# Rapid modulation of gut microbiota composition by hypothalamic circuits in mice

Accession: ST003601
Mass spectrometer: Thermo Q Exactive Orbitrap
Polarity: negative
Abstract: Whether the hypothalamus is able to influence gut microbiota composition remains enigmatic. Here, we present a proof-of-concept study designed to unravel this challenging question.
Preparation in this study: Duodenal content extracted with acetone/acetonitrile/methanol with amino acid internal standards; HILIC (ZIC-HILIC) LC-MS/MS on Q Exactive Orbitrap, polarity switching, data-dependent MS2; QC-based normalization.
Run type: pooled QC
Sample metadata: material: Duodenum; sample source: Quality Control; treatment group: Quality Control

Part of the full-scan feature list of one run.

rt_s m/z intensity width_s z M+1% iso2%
226 245.9842 4.1e5 16 - - -
226 304.0973 3.9e5 16 - - -
226 699.4993 3.7e5 36 1 41 -
226 367.0933 3.3e5 16 - - -
226 286.0414 1.7e5 20 - - -
226 217.0835 1.5e5 16 - - -
226 398.1307 1.5e5 13 - - -
226 63.9925 1.3e5 16 - - -
226 444.2095 1.3e5 20 - - -
226 335.1350 1.1e5 23 - - -
226 734.4638 8.9e4 16 - - -
226 89.0281 7.2e4 26 - - -
226 62.9853 6.8e4 13 - - -
226 166.0519 5.4e4 39 - - -
226 803.3964 5.2e4 20 - - -
226 313.2384 4.3e4 85 - - -
226 194.9895 3.5e4 36 - - -
226 179.0574 3.3e4 26 - - -
226 89.0476 2.8e4 36 - - -
230 142.0520 3.5e5 16 - - -
230 378.1595 3.1e5 23 1 26 -
230 333.0287 1.6e5 20 1 34 -
230 186.0418 1.1e5 13 - - -
230 176.0033 1.0e5 20 - - -
230 183.0015 1.0e5 16 - - -
230 403.1609 9.1e4 13 - - -
230 231.0448 8.3e4 13 - - -
230 181.9959 7.7e4 13 - - -
230 145.0153 7.7e4 16 - - -
230 153.0317 4.3e4 52 - - -
230 88.0045 3.4e4 36 - - -
230 482.2569 3.4e4 23 - - -
230 467.3024 3.1e4 13 - - -
233 393.0652 1.1e5 16 - - -
233 283.0821 1.0e5 13 - - -
233 340.0741 7.6e4 16 - - -
233 691.3221 5.4e4 62 - - -
233 332.0812 5.3e4 16 - - -
233 198.0417 5.3e4 23 - - -
233 136.0528 4.6e4 49 - - -
